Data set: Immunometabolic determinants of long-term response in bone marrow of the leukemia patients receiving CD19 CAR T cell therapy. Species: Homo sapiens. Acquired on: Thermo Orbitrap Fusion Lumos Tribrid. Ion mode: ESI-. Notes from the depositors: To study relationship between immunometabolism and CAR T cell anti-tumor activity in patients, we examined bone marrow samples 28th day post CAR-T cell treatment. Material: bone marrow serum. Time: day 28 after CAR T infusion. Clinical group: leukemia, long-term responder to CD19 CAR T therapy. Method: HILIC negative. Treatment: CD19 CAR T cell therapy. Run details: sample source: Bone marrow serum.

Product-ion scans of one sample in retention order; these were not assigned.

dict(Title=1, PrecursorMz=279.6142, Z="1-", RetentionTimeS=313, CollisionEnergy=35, mz=[59.014, 79.957, 80.965, 87.008, 96.960, 106.980, 107.050, 108.053, 124.007, 151.039, 152.043], relInt=[3, 21, 5, 3, 100, 6, 46, 2, 4, 45, 4])

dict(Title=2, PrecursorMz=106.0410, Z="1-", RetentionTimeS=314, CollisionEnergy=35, mz=[40.050, 44.998, 45.993, 46.001, 48.910, 51.953, 57.915, 59.013, 66.974, 94.983, 106.041], relInt=[9, 50, 94, 26, 8, 9, 10, 13, 8, 9, 100])

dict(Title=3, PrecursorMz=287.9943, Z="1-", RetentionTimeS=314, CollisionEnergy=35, mz=[59.013, 143.951], relInt=[100, 4])

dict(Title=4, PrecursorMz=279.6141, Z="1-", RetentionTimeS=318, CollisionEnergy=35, mz=[59.014, 79.957, 80.965, 96.960, 106.980, 107.050, 108.053, 124.007, 151.039, 152.043], relInt=[3, 21, 4, 100, 4, 68, 4, 3, 71, 4])

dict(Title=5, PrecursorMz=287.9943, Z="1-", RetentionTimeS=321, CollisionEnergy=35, mz=[59.013, 60.017], relInt=[100, 13])

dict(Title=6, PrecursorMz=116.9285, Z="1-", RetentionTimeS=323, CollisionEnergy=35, mz=[59.013, 71.050, 99.925, 116.928], relInt=[5, 4, 100, 56])

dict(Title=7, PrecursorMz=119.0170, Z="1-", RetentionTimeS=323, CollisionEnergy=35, mz=[59.013], relInt=[100])

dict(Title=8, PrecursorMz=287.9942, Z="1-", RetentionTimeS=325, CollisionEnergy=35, mz=[59.013, 143.951, 203.972], relInt=[100, 3, 3])

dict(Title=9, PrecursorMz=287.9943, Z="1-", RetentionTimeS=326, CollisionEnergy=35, mz=[59.013, 60.017, 144.952], relInt=[100, 12, 2])

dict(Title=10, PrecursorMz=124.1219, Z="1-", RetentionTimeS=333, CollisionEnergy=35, mz=[41.998, 53.071, 54.992, 61.988, 66.035, 71.989, 79.957, 94.030, 102.908, 119.878, 124.121], relInt=[15, 5, 4, 9, 9, 4, 5, 10, 5, 4, 100])

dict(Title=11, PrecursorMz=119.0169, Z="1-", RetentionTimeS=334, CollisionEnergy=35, mz=[59.013], relInt=[100])

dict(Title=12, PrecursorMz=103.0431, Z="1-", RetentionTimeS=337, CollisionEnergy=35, mz=[57.034, 73.029, 103.040], relInt=[100, 3, 42])

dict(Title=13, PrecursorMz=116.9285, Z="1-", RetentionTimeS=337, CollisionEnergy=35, mz=[59.013, 99.925, 116.928], relInt=[3, 100, 58])

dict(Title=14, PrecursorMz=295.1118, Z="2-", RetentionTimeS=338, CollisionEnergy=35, mz=[86.024, 96.960, 99.008, 103.040, 112.987, 255.132, 255.634, 295.111, 413.305], relInt=[7, 86, 3, 12, 2, 26, 6, 100, 4])

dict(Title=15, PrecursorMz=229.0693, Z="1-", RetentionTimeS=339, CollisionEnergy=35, mz=[57.034, 103.040], relInt=[20, 100])

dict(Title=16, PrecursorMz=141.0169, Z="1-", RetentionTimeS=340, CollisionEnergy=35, mz=[59.013], relInt=[100])

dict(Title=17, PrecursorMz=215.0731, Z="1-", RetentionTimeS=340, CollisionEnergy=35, mz=[42.999, 59.013, 79.957, 85.029, 129.036, 136.076, 215.072], relInt=[40, 5, 2, 4, 100, 2, 19])

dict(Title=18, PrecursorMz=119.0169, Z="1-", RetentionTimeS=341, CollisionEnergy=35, mz=[59.013], relInt=[100])

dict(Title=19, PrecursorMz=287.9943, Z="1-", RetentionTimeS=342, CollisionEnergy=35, mz=[59.013, 143.951, 203.972], relInt=[100, 3, 3])

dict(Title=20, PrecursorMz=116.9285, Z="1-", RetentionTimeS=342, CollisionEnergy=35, mz=[59.013, 99.925, 116.928], relInt=[4, 100, 61])

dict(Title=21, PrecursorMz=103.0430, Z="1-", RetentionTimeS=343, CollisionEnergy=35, mz=[57.034, 59.013, 103.040], relInt=[100, 4, 40])

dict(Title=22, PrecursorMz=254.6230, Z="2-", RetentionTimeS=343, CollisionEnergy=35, mz=[74.025, 79.957, 96.960, 98.956, 254.623, 311.132, 435.221, 436.224], relInt=[89, 3, 100, 4, 62, 2, 9, 3])

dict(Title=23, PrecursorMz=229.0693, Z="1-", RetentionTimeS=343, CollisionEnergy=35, mz=[57.034, 59.013, 103.040], relInt=[21, 3, 100])

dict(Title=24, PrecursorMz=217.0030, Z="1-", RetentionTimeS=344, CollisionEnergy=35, mz=[59.013, 62.964, 68.995, 99.925, 112.985, 116.928, 137.024, 174.992], relInt=[100, 4, 9, 2, 2, 6, 7, 4])

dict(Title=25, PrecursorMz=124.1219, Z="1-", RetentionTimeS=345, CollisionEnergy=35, mz=[41.998, 61.988, 66.035, 79.957, 94.029, 124.121], relInt=[9, 27, 10, 18, 11, 100])

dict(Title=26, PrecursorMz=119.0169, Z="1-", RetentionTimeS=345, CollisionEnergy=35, mz=[59.013], relInt=[100])

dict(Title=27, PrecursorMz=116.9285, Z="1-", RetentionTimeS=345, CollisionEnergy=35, mz=[59.013, 60.998, 71.050, 100.925], relInt=[78, 3, 10, 100])

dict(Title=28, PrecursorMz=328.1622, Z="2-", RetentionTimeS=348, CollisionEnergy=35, mz=[68.995, 71.013, 72.993, 75.008, 79.957, 85.029, 87.008, 95.013, 96.960, 112.985, 113.024, 178.293, 311.131, 319.156, 328.162, 379.194, 481.299, 482.302, 581.316], relInt=[2, 2, 2, 24, 1, 12, 1, 3, 65, 6, 4, 2, 2, 2, 100, 2, 15, 2, 2])

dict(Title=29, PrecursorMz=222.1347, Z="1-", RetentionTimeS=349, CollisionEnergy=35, mz=[59.013], relInt=[100])

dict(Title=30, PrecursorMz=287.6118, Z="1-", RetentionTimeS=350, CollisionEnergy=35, mz=[59.013, 96.960, 143.951], relInt=[100, 7, 3])

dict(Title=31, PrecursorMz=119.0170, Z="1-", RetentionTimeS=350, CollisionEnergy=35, mz=[59.013], relInt=[100])

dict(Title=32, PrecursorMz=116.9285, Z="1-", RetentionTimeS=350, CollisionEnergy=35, mz=[59.013, 71.050, 99.925, 116.928], relInt=[5, 2, 100, 58])

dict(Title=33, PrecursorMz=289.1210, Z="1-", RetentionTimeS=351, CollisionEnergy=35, mz=[59.013, 60.017, 79.957, 80.965, 96.960, 98.955, 106.980, 124.007, 289.121], relInt=[28, 3, 21, 5, 100, 2, 7, 4, 3])

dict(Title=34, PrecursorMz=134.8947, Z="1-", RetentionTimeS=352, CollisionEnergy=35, mz=[97.931, 99.925, 134.894], relInt=[1, 65, 100])

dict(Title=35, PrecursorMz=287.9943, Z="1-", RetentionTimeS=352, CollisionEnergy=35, mz=[59.013, 79.957, 80.965, 96.960, 106.980, 124.007, 143.952, 203.973], relInt=[100, 17, 3, 75, 5, 3, 3, 3])

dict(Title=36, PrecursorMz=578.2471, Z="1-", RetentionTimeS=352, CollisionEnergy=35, mz=[96.960, 480.278, 498.289], relInt=[5, 4, 100])

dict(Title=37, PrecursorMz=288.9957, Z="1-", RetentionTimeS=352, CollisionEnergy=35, mz=[59.013, 79.957, 80.965, 96.960, 98.955, 106.980, 124.007], relInt=[8, 20, 5, 100, 2, 6, 4])

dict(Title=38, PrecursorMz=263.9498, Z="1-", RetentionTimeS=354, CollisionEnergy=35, mz=[45.900, 48.908, 54.028, 59.013, 70.972, 98.948, 119.907, 161.917], relInt=[6, 7, 7, 100, 7, 7, 23, 22])

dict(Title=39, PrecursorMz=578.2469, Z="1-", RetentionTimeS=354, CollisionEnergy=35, mz=[498.289, 499.292], relInt=[5, 100])

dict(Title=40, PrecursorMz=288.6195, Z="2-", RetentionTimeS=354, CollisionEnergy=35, mz=[79.957, 80.965, 96.960, 97.959, 98.955, 98.964, 106.980, 124.007, 290.120, 480.279, 481.282, 482.280], relInt=[15, 3, 100, 3, 14, 2, 6, 5, 21, 3, 10, 2])

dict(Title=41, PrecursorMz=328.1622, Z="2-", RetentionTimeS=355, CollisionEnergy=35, mz=[71.014, 72.993, 75.008, 79.957, 83.014, 85.029, 87.008, 95.013, 95.952, 96.960, 99.008, 113.024, 129.019, 319.156, 328.162, 449.272, 463.289, 464.292, 481.299, 482.302, 535.309, 581.315], relInt=[5, 2, 25, 3, 1, 12, 3, 2, 1, 24, 1, 7, 1, 3, 100, 1, 18, 3, 23, 5, 2, 3])

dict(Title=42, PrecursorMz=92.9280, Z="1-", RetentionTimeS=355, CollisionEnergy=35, mz=[45.948, 59.013, 60.017, 64.006, 65.014, 92.927], relInt=[3, 100, 7, 5, 7, 18])

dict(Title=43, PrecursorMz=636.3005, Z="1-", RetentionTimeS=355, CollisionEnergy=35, mz=[498.289, 578.246], relInt=[100, 4])

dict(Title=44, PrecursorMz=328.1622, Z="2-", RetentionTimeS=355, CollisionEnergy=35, mz=[70.946, 71.014, 72.993, 75.009, 79.957, 85.029, 87.009, 87.972, 95.014, 95.952, 96.960, 113.024, 221.154, 236.105, 293.175, 319.156, 328.162, 463.288, 464.292, 481.298, 482.302, 581.315], relInt=[3, 6, 3, 30, 3, 16, 3, 3, 2, 2, 24, 9, 2, 3, 2, 4, 100, 14, 4, 20, 6, 4])

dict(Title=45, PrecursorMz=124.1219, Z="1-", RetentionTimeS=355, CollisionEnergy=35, mz=[41.998, 66.035, 94.030, 124.121], relInt=[5, 8, 5, 100])

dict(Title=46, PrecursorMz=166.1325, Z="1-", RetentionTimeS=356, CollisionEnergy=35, mz=[41.003, 41.998, 122.142, 124.121, 166.132], relInt=[4, 2, 5, 100, 8])

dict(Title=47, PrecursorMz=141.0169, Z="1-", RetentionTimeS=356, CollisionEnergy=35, mz=[59.013], relInt=[100])

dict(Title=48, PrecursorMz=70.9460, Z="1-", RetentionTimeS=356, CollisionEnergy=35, mz=[41.003, 41.176, 44.722, 47.790, 48.322, 49.250, 49.833, 50.728, 65.053], relInt=[88, 74, 91, 74, 83, 78, 90, 100, 86])

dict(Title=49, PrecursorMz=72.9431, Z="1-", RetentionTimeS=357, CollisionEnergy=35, mz=[40.112, 40.740, 40.863, 43.561, 46.834, 59.043, 62.325], relInt=[85, 91, 100, 88, 83, 97, 92])

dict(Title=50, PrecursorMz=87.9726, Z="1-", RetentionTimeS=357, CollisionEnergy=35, mz=[41.998, 45.605, 59.180, 63.425], relInt=[100, 39, 41, 41])

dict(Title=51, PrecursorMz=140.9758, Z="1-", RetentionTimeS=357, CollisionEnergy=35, mz=[59.013, 70.946], relInt=[100, 2])

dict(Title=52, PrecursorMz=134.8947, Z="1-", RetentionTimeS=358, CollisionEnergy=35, mz=[99.925, 134.894], relInt=[75, 100])

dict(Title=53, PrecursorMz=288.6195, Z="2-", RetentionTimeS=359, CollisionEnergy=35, mz=[79.957, 80.965, 96.960, 106.980, 124.007, 288.619, 480.278, 481.282], relInt=[5, 1, 37, 2, 2, 100, 4, 1])

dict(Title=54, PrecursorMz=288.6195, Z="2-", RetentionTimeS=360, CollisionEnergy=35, mz=[79.957, 80.965, 96.960, 98.955, 106.980, 124.007, 288.618, 480.278, 481.281], relInt=[6, 2, 41, 1, 3, 2, 100, 5, 1])

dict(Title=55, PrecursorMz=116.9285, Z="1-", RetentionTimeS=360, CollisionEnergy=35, mz=[41.003, 43.019, 59.013, 71.050, 73.029, 75.008, 99.925, 116.928], relInt=[2, 3, 13, 5, 3, 4, 100, 56])

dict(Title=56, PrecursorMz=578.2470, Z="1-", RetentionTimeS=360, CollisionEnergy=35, mz=[498.289], relInt=[100])

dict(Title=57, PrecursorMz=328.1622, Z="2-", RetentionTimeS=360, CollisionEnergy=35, mz=[70.946, 71.013, 72.943, 72.993, 75.008, 79.957, 85.029, 87.972, 89.969, 96.960, 113.024, 123.949, 125.946, 140.975, 142.972, 319.156, 328.162, 463.289, 464.292, 481.299, 482.304, 581.315], relInt=[7, 4, 3, 2, 23, 2, 13, 9, 2, 40, 5, 2, 2, 6, 3, 4, 100, 8, 2, 19, 4, 3])

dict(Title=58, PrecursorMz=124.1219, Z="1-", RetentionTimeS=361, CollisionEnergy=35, mz=[45.967, 66.035, 75.899, 78.013, 88.929, 92.877, 94.029, 96.122, 115.989, 124.121], relInt=[7, 15, 8, 8, 7, 9, 8, 8, 8, 100])

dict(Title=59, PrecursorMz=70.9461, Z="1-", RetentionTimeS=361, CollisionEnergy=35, mz=[41.003, 43.155, 43.492, 45.922, 46.995, 50.020, 52.284, 53.543, 67.257], relInt=[66, 64, 65, 72, 67, 71, 68, 72, 100])

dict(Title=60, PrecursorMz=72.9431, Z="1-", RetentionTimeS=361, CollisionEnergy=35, mz=[41.421, 44.308, 53.829, 59.362, 66.950, 67.940, 70.368, 70.644], relInt=[87, 91, 88, 94, 85, 83, 87, 100])

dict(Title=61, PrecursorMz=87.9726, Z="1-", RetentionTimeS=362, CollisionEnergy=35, mz=[42.883, 47.981, 53.669, 57.745, 75.394], relInt=[100, 83, 94, 86, 97])

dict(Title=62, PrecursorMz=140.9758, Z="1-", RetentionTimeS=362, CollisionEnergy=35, mz=[49.007, 49.063, 59.013, 70.946, 94.981, 113.129], relInt=[3, 3, 100, 14, 3, 2])

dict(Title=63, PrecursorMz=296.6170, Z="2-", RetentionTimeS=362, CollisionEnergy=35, mz=[79.957, 94.980, 96.960, 122.975, 178.294, 287.611, 296.616, 470.256, 471.259], relInt=[9, 8, 52, 100, 2, 6, 14, 15, 3])
